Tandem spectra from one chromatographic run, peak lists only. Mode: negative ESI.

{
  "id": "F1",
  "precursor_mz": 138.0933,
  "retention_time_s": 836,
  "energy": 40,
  "ions": [[80.0267, 2], [91.0187, 3], [92.0268, 3], [108.0217, 100], [111.9374, 2], [138.0935, 10]]
}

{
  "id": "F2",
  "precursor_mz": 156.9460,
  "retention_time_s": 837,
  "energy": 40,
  "ions": [[78.9590, 100], [156.9461, 93]]
}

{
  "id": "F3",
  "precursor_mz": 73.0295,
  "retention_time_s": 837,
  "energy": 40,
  "ions": [[72.9931, 2], [73.0295, 100]]
}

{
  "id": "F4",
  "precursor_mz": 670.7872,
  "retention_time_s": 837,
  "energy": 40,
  "ions": [[78.9416, 5], [97.9945, 6], [125.1317, 7], [158.9255, 13], [220.8810, 5], [238.8916, 100], [318.8581, 91], [598.9870, 5], [607.2057, 6]]
}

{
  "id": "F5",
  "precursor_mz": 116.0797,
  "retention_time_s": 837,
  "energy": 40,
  "ions": [[73.0294, 6], [99.9258, 100], [116.0799, 16]]
}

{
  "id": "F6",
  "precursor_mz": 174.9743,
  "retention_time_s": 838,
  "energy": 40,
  "ions": [[78.9590, 41], [156.9461, 100]]
}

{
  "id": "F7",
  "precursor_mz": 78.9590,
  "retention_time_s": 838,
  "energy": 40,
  "ions": [[78.9590, 100]]
}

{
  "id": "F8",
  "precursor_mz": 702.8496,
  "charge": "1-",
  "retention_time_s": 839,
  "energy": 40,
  "ions": [[78.9588, 7], [156.9461, 56], [174.9567, 100], [350.9209, 38]]
}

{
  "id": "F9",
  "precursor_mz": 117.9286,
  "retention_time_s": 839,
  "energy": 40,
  "ions": [[78.9590, 2], [100.9258, 23], [117.9286, 100]]
}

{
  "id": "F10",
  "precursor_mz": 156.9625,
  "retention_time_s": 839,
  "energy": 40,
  "ions": [[78.9590, 100]]
}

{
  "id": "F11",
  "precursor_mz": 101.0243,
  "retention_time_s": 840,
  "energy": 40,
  "ions": [[53.6984, 53], [57.0345, 74], [79.6862, 57], [92.3687, 51], [101.0240, 100]]
}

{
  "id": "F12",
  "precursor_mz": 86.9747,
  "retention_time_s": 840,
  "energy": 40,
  "ions": [[78.9590, 100]]
}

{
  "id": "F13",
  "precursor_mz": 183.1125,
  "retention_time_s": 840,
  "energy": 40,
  "ions": [[138.0934, 100], [153.0065, 2], [165.0890, 4], [183.1129, 9]]
}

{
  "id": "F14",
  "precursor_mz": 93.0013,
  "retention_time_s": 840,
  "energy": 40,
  "ions": [[65.0396, 27], [73.0115, 35], [74.9907, 100], [76.9876, 56], [93.0014, 36]]
}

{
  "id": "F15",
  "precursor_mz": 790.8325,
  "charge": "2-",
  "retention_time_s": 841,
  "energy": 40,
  "ions": [[118.9205, 2], [140.1400, 2], [156.9459, 43], [174.9567, 100], [278.5770, 2], [350.9207, 40], [350.9684, 4], [438.8035, 6], [526.8808, 14], [614.7639, 3]]
}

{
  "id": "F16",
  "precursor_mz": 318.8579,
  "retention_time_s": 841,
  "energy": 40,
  "ions": [[158.9252, 41], [220.8814, 6], [238.8918, 100], [318.8580, 36]]
}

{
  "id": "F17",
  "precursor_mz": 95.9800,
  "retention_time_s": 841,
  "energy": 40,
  "ions": [[56.9886, 2], [77.9695, 100], [78.9590, 77], [94.0016, 2], [95.9801, 44]]
}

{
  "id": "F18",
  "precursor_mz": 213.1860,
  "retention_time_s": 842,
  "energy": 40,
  "ions": [[78.9589, 95], [213.1860, 100]]
}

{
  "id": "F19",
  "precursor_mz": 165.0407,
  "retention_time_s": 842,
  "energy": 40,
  "ions": [[74.9907, 9], [78.9590, 2], [79.9573, 9], [91.0219, 5], [93.0012, 3], [93.0345, 2], [121.0294, 38], [149.0094, 100], [165.0412, 22]]
}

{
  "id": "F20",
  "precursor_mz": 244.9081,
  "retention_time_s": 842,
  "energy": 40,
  "ions": [[78.9588, 4], [86.5422, 3], [105.8402, 2], [226.6555, 3], [227.3510, 6], [227.3779, 9], [244.9081, 100]]
}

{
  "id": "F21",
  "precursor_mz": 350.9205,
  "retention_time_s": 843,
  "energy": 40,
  "ions": [[78.9589, 13], [156.9460, 60], [174.9566, 100], [228.8947, 3]]
}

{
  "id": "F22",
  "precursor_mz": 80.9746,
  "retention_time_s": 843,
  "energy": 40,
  "ions": [[62.9639, 6], [78.9590, 100], [80.9745, 100]]
}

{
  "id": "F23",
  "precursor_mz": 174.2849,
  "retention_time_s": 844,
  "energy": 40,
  "ions": [[78.9589, 40], [156.9459, 100]]
}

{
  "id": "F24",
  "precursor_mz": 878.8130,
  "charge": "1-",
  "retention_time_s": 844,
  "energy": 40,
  "ions": [[78.9588, 8], [156.9461, 61], [174.9566, 100], [304.2881, 3], [350.9207, 45], [350.9693, 3], [526.8840, 5]]
}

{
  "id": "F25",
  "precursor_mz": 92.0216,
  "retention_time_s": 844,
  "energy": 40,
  "ions": [[53.9261, 2], [59.9670, 8], [60.9666, 7], [74.9907, 28], [75.9901, 100], [75.9942, 14], [82.8745, 2], [92.0205, 14]]
}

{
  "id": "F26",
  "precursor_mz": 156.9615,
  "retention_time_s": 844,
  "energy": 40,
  "ions": [[78.9590, 100]]
}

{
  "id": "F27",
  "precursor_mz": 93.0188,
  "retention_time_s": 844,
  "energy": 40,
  "ions": [[65.0396, 26], [73.0115, 49], [74.9907, 100], [76.9875, 66]]
}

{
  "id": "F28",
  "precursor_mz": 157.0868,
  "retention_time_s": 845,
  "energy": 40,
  "ions": [[78.9590, 100]]
}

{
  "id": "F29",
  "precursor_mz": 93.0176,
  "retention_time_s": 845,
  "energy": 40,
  "ions": [[65.0395, 28], [73.0115, 46], [74.9907, 100], [76.9876, 65]]
}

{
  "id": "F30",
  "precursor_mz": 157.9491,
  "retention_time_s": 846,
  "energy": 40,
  "ions": [[78.9590, 100], [79.9631, 8], [80.9633, 6], [157.9496, 74]]
}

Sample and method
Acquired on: Thermo Q Exactive HF-X Orbitrap
Sample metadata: run type: pooled QC; method: data-dependent MS/MS, negative mode; chromatography: HILIC; SeQuant ZIC- pHILIC (150 x 2.1mm,5um); material: Brain
Data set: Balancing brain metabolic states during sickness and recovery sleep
